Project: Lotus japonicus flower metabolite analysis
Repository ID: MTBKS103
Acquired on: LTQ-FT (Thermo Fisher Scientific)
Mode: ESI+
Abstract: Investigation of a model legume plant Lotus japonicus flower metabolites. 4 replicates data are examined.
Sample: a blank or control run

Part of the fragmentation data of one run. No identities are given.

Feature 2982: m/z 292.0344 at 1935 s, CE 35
#Product m/z	I %
237.076	2
245.123	8
246.296	3
247.105	4
248.995	3
250.919	100
251.898	3
268.175	3
268.817	5
273.151	4

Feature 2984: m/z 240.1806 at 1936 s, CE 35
#Product m/z	I %
89.042	15
133.036	32
134.100	3
151.061	3
176.995	7
195.091	100
196.082	7

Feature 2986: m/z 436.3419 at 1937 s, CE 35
#Product m/z	I %
149.123	3
391.003	100
392.014	10
417.072	3

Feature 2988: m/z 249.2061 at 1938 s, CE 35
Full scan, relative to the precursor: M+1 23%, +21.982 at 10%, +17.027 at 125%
#Product m/z	I %
101.045	6
114.973	31
116.006	4
117.026	14
172.959	100
174.048	15
174.955	6
204.990	12
209.141	2
230.853	6
232.949	3

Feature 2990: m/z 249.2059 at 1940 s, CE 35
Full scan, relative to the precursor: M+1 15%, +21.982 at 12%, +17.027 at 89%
#Product m/z	I %
101.038	6
114.940	33
116.101	5
117.054	11
172.956	100
174.017	13
174.969	7
204.977	9
209.069	3
230.896	5

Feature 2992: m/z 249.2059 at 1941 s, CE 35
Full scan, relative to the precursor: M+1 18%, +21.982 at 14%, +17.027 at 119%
#Product m/z	I %
101.074	6
114.989	37
116.064	2
117.065	14
172.992	100
174.037	14
175.069	9
205.058	7
208.912	2
230.981	5
233.000	2

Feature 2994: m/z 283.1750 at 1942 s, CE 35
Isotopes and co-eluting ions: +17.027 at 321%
#Product m/z	I %
89.036	4
133.117	8
177.074	7
239.109	100

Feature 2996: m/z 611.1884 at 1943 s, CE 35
#Product m/z	I %
221.093	7
266.962	24
267.995	5
269.016	5
281.078	9
282.116	2
355.071	100
356.014	29
357.132	14
370.872	6
415.027	2
564.721	5
576.682	4

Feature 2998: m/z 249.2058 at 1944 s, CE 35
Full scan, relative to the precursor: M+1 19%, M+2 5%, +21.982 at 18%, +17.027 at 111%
#Product m/z	I %
101.059	6
114.955	35
116.015	3
116.991	13
172.995	100
174.006	10
174.996	8
205.075	8
209.094	2
231.048	5

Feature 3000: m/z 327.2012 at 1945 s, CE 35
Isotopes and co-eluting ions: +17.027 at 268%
#Product m/z	I %
133.096	7
177.178	4
250.949	2
283.159	100
285.030	2
286.864	3

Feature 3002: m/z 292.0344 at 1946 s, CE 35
#Product m/z	I %
245.162	5
246.263	3
247.145	4
249.288	2
250.994	100
273.073	3
275.130	5

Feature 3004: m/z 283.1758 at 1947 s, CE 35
#Product m/z	I %
89.071	4
133.155	9
177.136	6
239.095	100

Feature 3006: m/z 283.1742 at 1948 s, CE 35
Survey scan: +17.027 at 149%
#Product m/z	I %
88.966	4
132.985	9
177.032	6
239.083	100

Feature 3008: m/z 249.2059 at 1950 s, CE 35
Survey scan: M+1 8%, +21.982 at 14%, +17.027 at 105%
#Product m/z	I %
100.959	6
114.997	36
116.054	4
117.001	12
173.051	100
174.084	11
175.002	8
205.082	7
230.966	5

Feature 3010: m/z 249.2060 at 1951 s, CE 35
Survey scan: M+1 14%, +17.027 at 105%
#Product m/z	I %
101.043	7
114.950	30
116.037	3
116.970	11
172.977	100
174.047	9
174.976	7
205.116	11
222.757	3
231.002	4
232.994	2

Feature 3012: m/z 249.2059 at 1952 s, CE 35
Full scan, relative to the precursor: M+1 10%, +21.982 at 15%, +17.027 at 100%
#Product m/z	I %
100.948	6
114.932	36
115.986	3
116.969	14
133.009	2
172.945	100
174.036	9
174.937	7
205.040	11
209.011	3
230.924	5
233.045	3

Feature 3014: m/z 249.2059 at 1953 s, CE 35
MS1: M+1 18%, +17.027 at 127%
#Product m/z	I %
101.115	5
115.026	32
116.076	2
117.091	12
173.023	100
174.025	11
174.998	8
205.046	8
209.038	3
231.022	6
232.917	2

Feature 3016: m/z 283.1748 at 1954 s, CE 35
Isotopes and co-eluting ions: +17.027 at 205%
#Product m/z	I %
89.094	3
133.146	7
177.062	6
239.113	100

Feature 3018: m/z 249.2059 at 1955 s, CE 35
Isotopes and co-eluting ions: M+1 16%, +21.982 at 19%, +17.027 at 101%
#Product m/z	I %
101.005	6
115.016	33
116.017	3
116.979	13
172.981	100
174.027	12
175.070	7
204.907	10
222.835	2
231.022	5

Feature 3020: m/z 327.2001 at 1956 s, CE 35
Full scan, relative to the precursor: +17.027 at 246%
#Product m/z	I %
133.073	7
177.048	5
239.196	2
251.014	2
283.117	100
286.795	2
309.169	2

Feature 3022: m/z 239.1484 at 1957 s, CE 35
#Product m/z	I %
89.059	19
133.063	48
134.118	2
151.030	5
177.060	10
193.004	5
195.062	100
196.875	2
221.051	3

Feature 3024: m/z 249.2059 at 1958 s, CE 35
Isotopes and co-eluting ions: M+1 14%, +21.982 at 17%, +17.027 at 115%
#Product m/z	I %
100.952	6
114.923	33
115.921	2
117.055	12
172.955	100
174.032	10
175.049	8
205.044	9
208.930	2
222.819	2
230.926	4
233.097	3

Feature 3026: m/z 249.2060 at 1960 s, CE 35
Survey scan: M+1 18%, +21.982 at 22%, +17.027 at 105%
#Product m/z	I %
115.081	32
117.135	14
133.009	2
173.028	100
174.115	12
175.040	6
204.989	9
208.997	2
231.027	6
232.991	3

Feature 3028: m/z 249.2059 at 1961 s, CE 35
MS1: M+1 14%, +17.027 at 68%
#Product m/z	I %
100.981	5
115.004	29
116.106	2
116.999	13
133.062	3
173.003	100
174.010	11
174.956	6
204.978	9
230.988	5

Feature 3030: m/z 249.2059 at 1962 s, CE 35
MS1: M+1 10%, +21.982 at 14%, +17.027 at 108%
#Product m/z	I %
100.972	6
114.927	34
115.949	3
116.971	13
172.969	100
174.023	13
175.032	7
191.074	2
204.995	9
208.938	3
231.025	6
233.099	2

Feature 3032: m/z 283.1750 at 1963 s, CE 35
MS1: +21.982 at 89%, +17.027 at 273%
#Product m/z	I %
89.100	4
133.149	8
177.010	7
239.117	100

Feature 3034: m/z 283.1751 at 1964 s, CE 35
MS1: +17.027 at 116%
#Product m/z	I %
88.980	5
133.031	9
177.047	6
239.086	100

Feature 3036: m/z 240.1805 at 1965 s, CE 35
#Product m/z	I %
89.108	11
133.042	30
134.016	3
151.092	3
177.042	7
195.070	100
196.124	7

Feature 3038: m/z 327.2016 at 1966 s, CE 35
#Product m/z	I %
133.080	8
177.161	4
239.150	2
251.021	2
283.091	100

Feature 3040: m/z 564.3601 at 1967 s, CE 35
#Product m/z	I %
309.227	4
353.329	3
503.320	3
517.038	2
518.203	2
544.842	3
547.201	100
548.244	20

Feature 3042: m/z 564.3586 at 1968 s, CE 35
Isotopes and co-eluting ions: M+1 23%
#Product m/z	I %
220.942	3
352.995	2
459.224	2
517.040	4
517.964	2
544.765	3
547.161	100
548.162	23

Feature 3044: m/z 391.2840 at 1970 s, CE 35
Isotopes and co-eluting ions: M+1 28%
#Product m/z	I %
149.010	100
150.066	5
166.973	26
278.890	26
279.833	4
344.789	3
349.012	3
350.849	5
372.083	5
373.165	5

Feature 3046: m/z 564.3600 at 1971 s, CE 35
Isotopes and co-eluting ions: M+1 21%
#Product m/z	I %
504.333	2
517.129	3
547.155	100
548.173	22

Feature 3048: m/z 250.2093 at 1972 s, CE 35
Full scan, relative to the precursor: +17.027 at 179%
#Product m/z	I %
101.068	8
115.015	33
117.028	13
172.984	100
174.051	12
174.968	7
205.067	10
208.972	3
230.882	5

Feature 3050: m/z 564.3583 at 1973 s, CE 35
#Product m/z	I %
309.026	3
459.178	2
518.658	3
529.013	3
547.171	100
548.232	21

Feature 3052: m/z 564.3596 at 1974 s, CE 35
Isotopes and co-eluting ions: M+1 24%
#Product m/z	I %
264.971	2
309.217	2
503.299	2
547.166	100
548.206	21

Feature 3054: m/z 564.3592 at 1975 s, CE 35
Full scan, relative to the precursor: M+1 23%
#Product m/z	I %
441.011	2
503.328	2
529.116	2
547.206	100
548.292	19

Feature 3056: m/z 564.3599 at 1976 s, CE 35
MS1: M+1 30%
#Product m/z	I %
309.086	2
353.039	2
459.266	3
529.125	2
547.217	100
548.213	21

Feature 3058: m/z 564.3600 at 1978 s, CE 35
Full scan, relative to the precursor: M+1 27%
#Product m/z	I %
547.151	100
548.236	21

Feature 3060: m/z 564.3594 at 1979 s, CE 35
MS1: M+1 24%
#Product m/z	I %
353.000	2
459.185	2
503.187	2
547.143	100
548.259	20

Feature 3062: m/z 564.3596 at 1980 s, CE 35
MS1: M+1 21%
#Product m/z	I %
265.188	2
309.119	2
441.212	2
459.156	3
547.163	100
548.327	19

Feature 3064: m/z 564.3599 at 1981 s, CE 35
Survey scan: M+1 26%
#Product m/z	I %
459.196	2
503.149	2
547.171	100
548.216	24

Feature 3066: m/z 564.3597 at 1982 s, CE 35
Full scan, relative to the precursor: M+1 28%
#Product m/z	I %
309.082	2
503.181	2
547.178	100
548.214	19

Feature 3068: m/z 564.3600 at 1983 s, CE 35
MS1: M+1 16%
#Product m/z	I %
353.149	3
547.125	100
548.157	25

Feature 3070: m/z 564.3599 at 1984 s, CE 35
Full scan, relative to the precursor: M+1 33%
#Product m/z	I %
353.029	2
459.238	2
547.213	100
548.258	23

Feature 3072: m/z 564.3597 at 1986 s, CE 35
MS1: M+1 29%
#Product m/z	I %
459.310	2
503.253	3
529.151	3
547.190	100
548.222	20

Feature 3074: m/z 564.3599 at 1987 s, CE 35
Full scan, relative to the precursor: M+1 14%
#Product m/z	I %
309.091	3
397.151	2
441.032	2
459.271	3
516.982	3
528.939	3
547.126	100
548.259	28

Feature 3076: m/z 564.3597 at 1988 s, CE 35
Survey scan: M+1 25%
#Product m/z	I %
265.107	2
309.225	3
516.951	2
547.173	100
548.242	23

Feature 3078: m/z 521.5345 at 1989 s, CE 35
#Product m/z	I %
265.255	3
281.160	4
283.354	4
300.089	3
390.205	3
474.145	5
474.912	14
477.008	4
479.913	3
500.891	9
501.854	11
503.198	100
504.284	25
505.152	9

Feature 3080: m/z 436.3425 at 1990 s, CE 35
#Product m/z	I %
388.938	2
390.941	100
392.043	8
394.956	3
417.031	4
418.383	2

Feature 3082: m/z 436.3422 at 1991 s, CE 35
#Product m/z	I %
278.936	2
390.911	100
391.860	12
394.715	2
416.705	2
417.671	4
418.947	2

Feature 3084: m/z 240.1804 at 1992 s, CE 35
#Product m/z	I %
89.067	12
132.985	31
151.000	3
177.018	7
195.100	100
196.161	6

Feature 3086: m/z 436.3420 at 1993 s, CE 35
#Product m/z	I %
390.937	100
392.043	11
395.007	3
419.150	3

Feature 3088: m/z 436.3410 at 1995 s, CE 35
#Product m/z	I %
260.248	2
279.007	2
390.956	100
392.057	9
395.037	3
417.039	2

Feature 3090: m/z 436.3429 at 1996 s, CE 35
#Product m/z	I %
389.170	4
390.912	100
391.994	10
394.892	2

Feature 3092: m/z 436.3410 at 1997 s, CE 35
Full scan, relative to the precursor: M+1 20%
#Product m/z	I %
388.965	2
390.378	10
390.983	100
392.088	9
394.902	5
416.938	2
418.283	2

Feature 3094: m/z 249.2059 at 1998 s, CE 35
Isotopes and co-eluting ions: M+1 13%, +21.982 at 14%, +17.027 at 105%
#Product m/z	I %
101.058	5
114.956	32
116.029	2
116.988	14
172.949	100
174.068	11
175.076	6
204.897	10
231.059	4
233.038	2

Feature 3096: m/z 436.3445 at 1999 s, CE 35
#Product m/z	I %
149.048	2
388.897	2
390.907	100
391.923	12
394.862	4
416.900	3

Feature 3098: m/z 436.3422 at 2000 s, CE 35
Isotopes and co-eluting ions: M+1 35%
#Product m/z	I %
279.154	2
388.990	3
390.907	100
392.074	9
395.059	4
416.952	5

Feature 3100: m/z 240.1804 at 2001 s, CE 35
#Product m/z	I %
89.023	11
133.041	29
177.054	7
195.074	100
196.087	6
221.123	2
